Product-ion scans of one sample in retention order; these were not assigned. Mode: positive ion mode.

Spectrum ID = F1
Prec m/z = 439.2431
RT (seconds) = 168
#m/z (Th)	int
86.096	7
116.068	7
147.045	100
168.171	8
189.107	6
203.117	9
204.105	84
205.105	9
218.118	10
219.029	10
230.161	6
274.194	19
275.065	8
275.175	15
287.145	8
292.204	62
293.205	13
326.262	8
333.032	6
338.157	7
364.272	9
367.087	7
379.170	7
381.339	7
386.080	7
397.988	6
437.230	6
439.241	83

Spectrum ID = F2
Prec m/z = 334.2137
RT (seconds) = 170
#m/z (Th)	int
99.076	7
121.027	6
133.049	7
149.062	8
149.111	15
162.137	10
168.103	18
174.040	8
180.073	6
182.073	7
185.111	6
194.113	10
204.026	7
209.130	48
210.128	12
217.166	7
222.168	8
229.151	8
250.211	10
257.989	7
261.031	12
268.996	7
282.059	13
285.198	10
290.143	6
312.993	7
332.125	6
334.214	100

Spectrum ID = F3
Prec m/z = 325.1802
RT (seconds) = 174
#m/z (Th)	int
89.059	4
126.095	16
128.105	5
136.078	24
145.068	3
146.065	4
155.064	4
164.072	75
165.078	4
166.076	3
178.088	5
180.105	5
182.046	5
182.083	100
183.085	6
184.087	4
205.050	4
207.056	4
208.107	5
215.028	4
218.150	4
222.073	6
227.137	6
234.076	6
240.989	4
277.105	7
277.190	4
288.918	4

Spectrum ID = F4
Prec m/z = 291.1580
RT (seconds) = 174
#m/z (Th)	int
119.921	9
121.063	8
136.079	5
149.020	8
149.130	5
170.031	5
183.102	5
183.117	8
184.097	6
190.078	5
192.891	6
195.145	8
210.141	5
219.136	11
236.048	6
238.150	8
244.087	6
247.079	10
248.006	7
248.080	9
255.159	15
264.864	5
271.180	5
272.190	17
273.175	7
275.078	9
283.102	5
291.155	100

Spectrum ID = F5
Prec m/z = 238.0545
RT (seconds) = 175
#m/z (Th)	int
97.993	3
100.076	4
115.077	7
126.082	5
140.978	6
149.097	6
152.902	3
160.025	3
163.061	4
164.996	3
166.021	3
173.039	4
175.007	3
176.044	6
178.040	6
179.041	19
193.047	5
196.099	3
198.002	4
203.938	3
208.082	4
212.156	3
216.056	4
221.060	3
230.129	4
232.935	3
238.055	100

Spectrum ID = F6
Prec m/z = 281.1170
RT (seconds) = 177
#m/z (Th)	int
81.070	9
84.083	9
95.087	11
97.099	8
99.043	9
107.046	16
108.054	15
115.055	9
133.064	14
137.099	8
145.068	14
149.096	11
161.058	23
162.060	10
165.980	10
177.054	11
177.090	11
204.092	10
208.024	9
232.056	9
245.118	13
247.030	8
248.074	11
259.033	8
263.088	10
263.109	9
270.930	10
281.116	100

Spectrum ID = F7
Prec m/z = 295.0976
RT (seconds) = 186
#m/z (Th)	int
107.049	5
131.051	4
149.059	5
170.089	4
173.060	12
179.080	5
181.066	5
197.096	5
201.053	4
203.086	7
207.082	12
208.083	4
210.070	4
211.076	6
221.098	13
225.092	18
226.100	5
231.082	6
249.093	23
250.093	5
251.211	4
253.085	8
265.099	3
267.102	36
268.103	8
277.088	7
278.095	4
295.095	100

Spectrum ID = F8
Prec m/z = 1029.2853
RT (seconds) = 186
#m/z (Th)	int
325.076	10
343.085	16
361.092	3
369.065	18
370.067	6
387.077	100
388.081	21
389.075	4
405.086	3
699.177	83
700.179	31
701.183	5

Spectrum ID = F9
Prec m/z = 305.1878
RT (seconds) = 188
#m/z (Th)	int
95.085	4
107.049	10
108.068	4
120.083	5
124.077	8
138.021	3
138.094	22
139.095	9
166.089	34
167.090	6
168.104	6
169.109	9
176.111	4
180.105	100
181.106	7
223.179	6
231.131	5
232.138	5
239.016	4
245.163	11
262.100	5
262.153	4
266.779	4
271.021	5
274.110	3
295.093	4
303.139	5
305.185	69

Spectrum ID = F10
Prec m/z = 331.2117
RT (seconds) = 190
#m/z (Th)	int
107.042	8
123.120	9
132.068	9
143.091	11
146.069	11
146.994	10
147.120	8
149.060	22
179.094	8
181.068	12
191.081	8
207.084	12
225.092	26
227.035	8
239.107	14
240.123	8
244.042	9
246.216	9
249.087	20
253.086	13
267.104	54
269.157	9
295.099	100
296.103	20
299.005	8
307.670	8
313.112	16
320.136	8

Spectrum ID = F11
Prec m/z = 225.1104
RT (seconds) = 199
#m/z (Th)	int
99.993	8
108.057	5
132.965	7
149.138	8
152.086	4
155.048	6
159.972	6
165.049	6
178.996	7
179.130	7
182.997	4
185.039	6
194.037	17
198.084	8
198.141	10
199.070	6
199.156	5
202.983	5
206.017	7
212.969	6
214.850	6
223.115	7
225.113	100

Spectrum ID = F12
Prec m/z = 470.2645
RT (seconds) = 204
#m/z (Th)	int
126.094	11
143.110	8
145.028	9
156.077	8
163.028	7
175.030	7
178.085	7
180.102	8
206.120	8
211.123	11
226.131	8
238.166	7
290.895	7
322.141	8
331.133	7
344.178	10
345.182	40
346.185	17
376.977	7
405.291	8
409.171	9
412.029	7
436.145	8
467.229	8
467.291	9
468.256	10
468.306	35
470.264	100

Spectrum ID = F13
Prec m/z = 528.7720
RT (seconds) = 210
#m/z (Th)	int
115.039	4
123.046	3
146.065	4
149.066	4
161.135	8
220.140	6
239.043	4
295.110	3
326.357	4
327.876	4
333.084	4
365.168	4
380.333	5
387.157	4
396.470	3
416.358	5
427.237	5
446.873	4
457.730	6
458.224	4
479.133	6
515.184	4
518.127	4
519.753	6
520.280	7
526.187	4
527.173	4
528.773	100

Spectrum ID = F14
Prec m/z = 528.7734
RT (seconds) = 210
#m/z (Th)	int
85.024	5
137.034	5
148.069	5
162.105	5
163.043	7
177.134	4
218.079	5
247.019	4
280.105	5
285.132	6
290.093	4
341.305	5
364.073	5
365.215	6
374.675	5
375.268	5
393.040	5
412.174	7
419.046	5
446.166	4
448.256	5
457.867	5
469.661	5
496.701	6
519.230	6
521.805	6
526.325	8
528.775	100

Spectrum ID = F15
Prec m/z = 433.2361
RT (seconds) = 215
#m/z (Th)	int
125.102	11
137.029	12
148.079	11
182.085	11
191.061	10
201.054	10
204.036	10
210.066	11
225.086	10
242.114	11
249.980	13
257.160	11
262.078	13
291.195	11
301.132	10
304.161	12
308.116	20
308.145	24
344.084	17
349.170	10
359.111	10
367.214	13
379.136	12
397.220	10
406.406	10
411.045	14
414.203	11
433.231	100

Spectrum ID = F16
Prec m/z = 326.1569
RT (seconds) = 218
#m/z (Th)	int
83.084	6
99.987	7
123.045	7
123.083	7
129.072	5
151.108	5
177.006	7
179.110	7
180.031	5
182.140	9
187.051	8
196.038	7
216.880	7
224.067	5
233.166	5
247.132	6
256.119	7
259.084	6
260.136	7
272.087	6
273.189	7
280.896	5
299.718	8
301.094	7
304.978	6
305.100	8
318.154	7
326.158	100

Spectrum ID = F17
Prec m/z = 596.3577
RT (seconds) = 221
#m/z (Th)	int
126.091	3
166.088	14
178.087	4
180.103	6
212.134	3
213.141	3
271.142	4
272.152	4
285.161	12
286.166	4
303.171	3
344.175	7
345.182	96
346.184	21
470.265	100
471.269	30
472.274	4
596.353	61

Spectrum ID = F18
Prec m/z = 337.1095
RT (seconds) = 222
#m/z (Th)	int
83.086	9
140.092	4
174.093	4
181.012	4
187.141	5
205.155	4
208.104	4
212.101	4
215.026	4
215.147	5
222.109	5
237.063	5
242.072	6
244.097	5
253.019	5
254.075	5
258.069	5
270.882	4
313.075	4
315.128	4
317.045	4
317.794	4
325.148	5
325.675	4
326.158	61
326.664	14
328.671	4
337.106	100

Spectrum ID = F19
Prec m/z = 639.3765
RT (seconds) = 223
#m/z (Th)	int
169.007	8
180.106	9
211.123	8
270.136	8
285.163	15
301.154	13
330.165	11
343.168	22
344.176	40
380.193	11
383.165	8
400.133	8
408.222	11
410.910	8
450.241	8
468.250	100
469.253	33
528.308	8
530.605	10
532.568	10
537.156	8
538.533	8
549.297	11
593.330	75
594.340	37
598.925	11
637.353	12
639.371	58

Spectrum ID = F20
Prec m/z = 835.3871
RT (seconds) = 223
#m/z (Th)	int
215.084	7
220.101	4
273.069	4
329.145	5
343.084	11
451.384	5
469.179	4
497.688	5
506.162	4
521.246	6
534.117	7
534.258	8
537.059	4
539.202	5
547.311	5
562.025	5
589.084	5
598.648	5
599.225	17
600.253	10
602.261	5
662.128	4
682.219	5
696.712	8
713.678	5
733.675	5
832.453	4
835.385	100

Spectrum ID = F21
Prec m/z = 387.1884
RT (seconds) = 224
#m/z (Th)	int
145.141	11
146.105	8
154.930	11
161.094	10
163.959	10
191.104	10
206.973	9
213.184	10
226.921	8
239.048	9
240.921	10
246.105	22
261.130	10
262.099	8
274.113	10
276.954	9
286.196	8
307.212	8
342.157	9
343.088	12
348.158	10
351.652	10
359.151	10
362.102	8
369.057	16
370.158	10
370.698	9
387.187	100

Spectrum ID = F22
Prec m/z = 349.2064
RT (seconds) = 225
#m/z (Th)	int
109.104	7
120.086	10
133.106	12
136.071	8
153.088	9
160.121	9
168.099	7
193.085	10
193.119	16
196.096	76
197.100	9
207.008	10
207.235	9
215.193	12
219.133	8
224.091	7
224.130	100
225.131	30
227.079	8
229.195	17
250.075	7
275.199	12
276.212	10
287.153	13
303.067	13
306.052	9
310.012	8
317.144	8

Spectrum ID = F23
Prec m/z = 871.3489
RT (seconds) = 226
#m/z (Th)	int
140.068	8
147.048	9
185.093	8
205.085	10
355.208	7
401.983	7
405.169	8
427.193	9
490.889	7
536.959	7
538.210	8
547.483	11
551.193	9
551.344	8
563.141	9
583.245	8
608.241	8
619.751	9
678.338	9
683.329	7
710.045	9
710.825	8
754.897	7
756.226	9
812.300	7
868.409	7
869.355	10
871.353	100

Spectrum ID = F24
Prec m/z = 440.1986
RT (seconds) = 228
#m/z (Th)	int
97.033	7
130.066	6
145.029	16
163.071	7
171.112	6
177.056	100
178.059	10
206.119	5
229.045	6
257.045	5
258.074	6
258.136	7
264.010	7
265.162	6
291.062	11
301.004	6
315.092	6
316.153	14
323.092	27
324.053	6
324.097	7
325.103	6
341.972	6
342.910	5
344.220	6
383.079	6
418.001	5
418.733	5

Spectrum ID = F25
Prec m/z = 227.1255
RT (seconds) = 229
#m/z (Th)	int
116.988	10
137.096	11
157.068	10
160.093	8
196.167	8
204.969	7
205.085	9
209.126	15
223.024	7
227.126	100

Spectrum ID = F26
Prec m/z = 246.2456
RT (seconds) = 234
#m/z (Th)	int
98.976	9
109.099	12
126.068	6
135.120	7
164.961	6
168.045	9
173.010	7
182.165	10
186.997	9
192.093	9
205.011	7
219.020	10
229.100	6
230.016	5
239.119	7
240.053	7
240.904	9
241.096	6
246.246	100

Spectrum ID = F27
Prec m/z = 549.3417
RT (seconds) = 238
#m/z (Th)	int
166.077	6
227.149	6
241.175	7
256.234	6
260.098	5
271.155	6
296.238	6
299.179	50
300.132	5
300.185	43
301.184	16
323.093	10
337.087	6
357.385	7
424.260	13
425.220	8
425.277	14
429.141	9
442.205	7
446.138	6
457.812	8
474.347	6
494.052	7
510.319	6
540.664	6
542.278	7
547.364	9
549.341	100

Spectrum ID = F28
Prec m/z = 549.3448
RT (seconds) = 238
#m/z (Th)	int
99.990	4
126.097	3
174.983	3
198.113	4
225.141	6
228.237	3
239.155	4
242.174	4
253.169	3
272.976	4
291.900	3
299.177	40
300.183	57
301.182	10
319.173	3
336.327	4
337.336	3
424.265	10
425.265	19
431.346	4
453.438	4
471.056	3
472.909	3
494.006	4
496.112	3
498.987	3
546.316	4
549.345	100

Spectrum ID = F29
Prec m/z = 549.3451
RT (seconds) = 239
#m/z (Th)	int
136.110	4
145.056	5
189.098	4
213.120	4
225.139	4
235.117	4
272.150	5
285.172	5
299.180	33
300.119	4
300.183	42
301.186	12
327.058	4
336.321	6
337.327	6
355.331	4
368.780	4
407.063	4
424.259	8
425.270	9
426.259	4
427.279	5
448.276	4
476.930	4
478.230	4
546.323	4
547.350	6
549.343	100

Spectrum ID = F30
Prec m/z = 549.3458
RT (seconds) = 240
#m/z (Th)	int
86.102	4
126.088	3
145.021	4
227.154	3
240.175	4
241.172	8
278.073	4
285.168	6
287.175	4
299.174	36
300.182	69
301.186	31
336.323	5
424.256	9
425.265	7
426.234	5
426.275	7
450.176	5
459.667	4
471.107	4
481.964	3
492.820	3
530.372	4
539.548	6
539.786	4
540.007	4
547.380	8
549.346	100

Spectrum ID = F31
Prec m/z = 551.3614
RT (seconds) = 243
#m/z (Th)	int
83.087	12
121.994	11
145.031	15
174.040	13
241.170	15
271.149	15
299.177	53
300.155	17
300.184	86
301.193	84
305.130	12
336.323	22
354.333	14
369.118	12
381.239	12
424.253	19
425.258	32
426.182	17
426.277	56
462.052	11
466.367	13
503.288	15
537.542	13
548.298	18
548.392	21
549.232	18
549.338	100
551.359	68

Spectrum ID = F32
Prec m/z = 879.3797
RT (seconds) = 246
#m/z (Th)	int
177.055	100
248.128	10
265.151	25
291.134	69
293.081	8
302.125	7
323.091	14
325.107	62
326.107	8
343.168	7
351.086	30
359.141	7
413.216	17
439.186	18
440.191	9
497.176	9
534.708	9
584.500	7
584.875	8
589.271	8
612.156	10
616.227	8
703.336	11
760.433	8
769.193	7
822.081	7
877.454	7
879.377	99

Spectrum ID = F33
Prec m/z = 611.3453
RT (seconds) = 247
#m/z (Th)	int
94.034	5
150.093	37
151.097	15
168.009	5
168.104	70
179.054	5
231.177	5
233.172	8
275.175	30
276.184	12
293.129	6
293.186	100
294.192	18
295.198	7
305.186	5
371.260	5
468.246	6
485.816	6
500.098	5
524.702	5
545.202	5
582.943	5
593.221	6
608.318	6
608.360	5
609.334	16
609.397	5
611.340	94

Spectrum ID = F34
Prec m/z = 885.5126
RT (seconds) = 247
#m/z (Th)	int
191.077	7
207.059	7
265.164	7
342.136	8
343.171	15
344.052	9
358.864	9
376.209	7
454.039	7
463.228	7
509.618	9
510.250	9
585.703	8
635.341	21
664.215	8
693.138	7
716.118	8
723.959	7
741.606	9
760.418	15
761.440	19
765.560	7
793.345	9
816.290	11
859.329	10
878.836	8
883.507	18
885.512	100

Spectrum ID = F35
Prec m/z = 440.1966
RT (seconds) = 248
#m/z (Th)	int
117.034	10
145.031	15
149.060	7
164.211	3
177.056	100
178.059	10
211.130	3
308.068	12
325.107	6
351.086	7
388.438	3
422.167	6

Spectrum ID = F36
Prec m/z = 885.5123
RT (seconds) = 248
#m/z (Th)	int
177.057	12
283.149	9
309.118	8
310.284	8
343.167	26
350.217	9
376.185	8
402.092	8
440.199	12
508.239	8
509.236	8
510.262	11
520.212	10
550.602	9
603.769	8
635.340	24
636.453	9
760.435	32
761.386	12
761.436	18
762.414	9
770.268	10
818.950	9
819.122	11
881.375	10
882.384	9
883.492	10
885.515	100

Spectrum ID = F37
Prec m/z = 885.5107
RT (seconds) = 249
#m/z (Th)	int
149.098	7
150.097	8
166.087	7
248.127	7
325.155	13
343.165	27
344.162	8
468.253	11
509.255	9
510.257	22
541.879	8
557.070	11
603.320	11
635.355	15
636.359	7
646.101	8
685.021	9
696.628	8
707.232	9
718.145	7
721.633	7
739.157	7
760.435	13
761.435	9
792.540	7
861.699	9
881.533	7
885.518	100

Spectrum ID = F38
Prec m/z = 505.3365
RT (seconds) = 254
#m/z (Th)	int
113.059	6
151.118	8
157.120	6
160.990	7
178.104	8
195.035	6
205.121	6
209.082	6
217.121	6
241.093	7
254.968	6
255.214	8
260.100	8
290.159	7
293.002	6
309.025	6
421.669	6
430.998	6
434.202	6
437.861	6
443.002	7
444.306	7
445.186	6
469.275	6
470.228	6
503.292	14
503.789	8
505.337	100

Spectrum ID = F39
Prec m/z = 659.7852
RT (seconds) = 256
#m/z (Th)	int
117.998	9
129.103	7
145.028	14
147.035	9
149.059	13
177.057	100
178.057	7
185.135	9
218.033	7
252.867	8
319.107	8
323.088	11
324.095	9
343.175	8
433.172	7
467.486	7
491.275	8
501.321	8
502.257	8
533.213	11
536.314	9
560.136	8
563.787	9
592.074	8
599.023	8
604.520	8
615.240	13
652.731	8

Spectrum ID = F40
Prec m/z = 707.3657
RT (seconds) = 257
#m/z (Th)	int
167.094	9
180.101	10
223.135	13
226.136	9
310.112	14
348.146	9
372.231	10
383.075	10
447.215	12
481.272	11
502.704	17
542.177	12
545.455	10
566.427	14
582.291	11
583.300	18
593.110	9
625.069	11
631.913	12
633.771	11
638.114	19
643.997	11
651.323	11
655.179	12
678.042	10
684.782	10
703.710	16
707.361	100

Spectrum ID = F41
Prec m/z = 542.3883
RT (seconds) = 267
#m/z (Th)	int
76.078	3
161.133	2
163.150	2
178.169	2
369.351	2
444.361	2
444.421	49
445.423	22
446.428	3
462.433	5
463.428	2
527.336	2
542.389	100

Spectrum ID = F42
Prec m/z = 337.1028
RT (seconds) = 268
#m/z (Th)	int
83.030	6
84.081	4
137.137	7
153.023	4
156.074	4
170.979	5
173.134	4
193.003	3
202.046	4
210.051	4
214.875	6
217.122	6
241.088	4
256.082	5
257.094	5
276.894	4
281.199	4
300.182	4
301.069	4
308.120	5
308.913	4
309.144	5
310.918	4
318.250	5
320.255	4
331.218	10
335.202	5
337.106	100

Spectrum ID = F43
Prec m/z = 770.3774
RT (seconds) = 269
#m/z (Th)	int
147.017	7
303.166	7
307.097	7
348.164	7
398.194	12
426.190	12
442.172	9
443.178	6
456.187	6
459.285	7
465.188	8
484.192	7
502.200	20
503.206	7
567.256	15
583.292	7
585.353	6
609.272	17
625.298	7
627.285	53
628.280	22
676.824	11
710.414	6
730.867	8
749.009	6
752.406	7
753.358	7
770.377	100

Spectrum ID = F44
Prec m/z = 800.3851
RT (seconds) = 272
#m/z (Th)	int
147.048	13
148.046	9
158.937	9
201.056	12
215.142	10
233.174	11
323.109	14
324.099	11
343.162	16
365.119	11
366.121	10
384.134	11
477.996	11
508.208	10
509.178	12
532.214	11
550.239	14
578.151	11
642.496	11
657.298	29
682.194	9
693.108	11
710.355	12
728.350	9
746.348	12
754.386	11
767.277	12
800.385	100

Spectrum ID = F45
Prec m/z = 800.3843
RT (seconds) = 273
#m/z (Th)	int
180.101	16
271.151	5
305.183	5
319.907	5
323.098	9
339.133	12
340.141	6
344.159	5
347.103	8
365.114	6
367.128	8
368.125	8
383.117	6
449.200	6
615.295	11
616.306	7
630.306	8
637.998	5
657.293	11
670.640	5
675.328	8
741.360	7
747.358	5
764.356	7
782.374	11
796.321	8
798.360	7
800.385	100

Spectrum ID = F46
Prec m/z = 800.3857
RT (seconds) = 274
#m/z (Th)	int
147.047	8
150.096	7
180.105	6
248.178	5
267.120	4
273.091	4
291.115	6
293.191	7
339.136	6
340.133	5
344.173	18
347.114	8
365.109	8
366.123	5
473.178	7
490.197	4
532.168	4
579.277	4
615.278	10
616.287	6
657.295	9
675.312	7
692.096	4
739.399	7
764.358	8
796.337	6
797.298	5
800.382	100

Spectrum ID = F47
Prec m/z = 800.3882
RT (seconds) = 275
#m/z (Th)	int
126.095	15
180.098	14
193.094	7
252.092	10
293.186	12
323.098	16
339.132	8
345.178	10
365.094	8
365.124	11
366.117	10
367.117	8
383.123	15
404.211	9
417.180	9
505.298	8
508.197	11
521.059	10
523.863	7
579.352	7
597.271	7
615.281	13
628.695	8
646.293	8
676.312	7
754.384	11
782.386	13
800.387	100

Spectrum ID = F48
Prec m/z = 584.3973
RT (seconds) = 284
#m/z (Th)	int
98.984	4
99.988	9
107.086	4
118.088	8
124.124	4
135.120	6
195.028	6
210.950	4
213.873	4
258.881	4
261.914	4
280.225	4
313.065	4
321.086	4
337.098	4
402.207	4
426.394	5
447.247	4
486.431	42
487.438	20
504.654	4
505.457	10
522.341	4
523.854	4
540.520	4
542.946	4
582.400	4
584.399	100

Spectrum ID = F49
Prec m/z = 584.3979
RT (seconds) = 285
#m/z (Th)	int
118.091	10
136.008	5
189.170	5
193.005	6
265.182	6
274.276	5
280.008	5
290.230	7
297.124	5
305.930	5
333.178	6
369.355	6
380.902	5
413.192	5
421.025	5
442.098	5
450.204	6
453.105	5
486.435	84
487.438	37
488.444	9
502.299	7
504.818	6
511.121	6
539.009	6
554.540	6
569.516	5
584.402	100

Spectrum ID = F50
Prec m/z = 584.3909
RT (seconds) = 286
#m/z (Th)	int
140.010	12
163.079	11
177.044	9
203.183	9
205.152	9
226.116	9
296.211	11
307.150	10
311.080	10
329.158	12
334.936	9
426.253	11
426.888	9
453.174	10
455.056	9
471.769	10
486.427	57
487.440	17
489.247	15
500.438	9
501.683	9
504.449	13
518.089	9
527.107	9
557.636	11
581.292	12
581.369	19
584.399	100

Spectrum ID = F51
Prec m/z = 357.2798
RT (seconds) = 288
#m/z (Th)	int
95.086	3
118.091	4
135.120	6
145.104	4
146.118	4
147.121	5
148.131	5
149.132	10
159.125	5
163.074	4
175.151	13
191.180	5
210.965	4
215.177	4
219.189	4
222.165	4
229.203	6
247.162	5
289.121	4
312.958	4
327.673	5
334.012	4
337.203	10
339.265	5
340.273	4
355.244	6
355.276	7
357.280	100

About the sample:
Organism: Homo sapiens
Mass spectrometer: impact
Preparation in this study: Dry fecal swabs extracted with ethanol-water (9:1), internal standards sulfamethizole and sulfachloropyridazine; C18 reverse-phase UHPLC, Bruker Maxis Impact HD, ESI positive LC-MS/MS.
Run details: time: day 18; method: C18 reverse phase, ESI positive, Maxis Impact HD; extract: ethanol-water (9:1); clinical group: healthy; material: feces
Data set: Malawi Legume Study
Tags: Stool, metabolomics
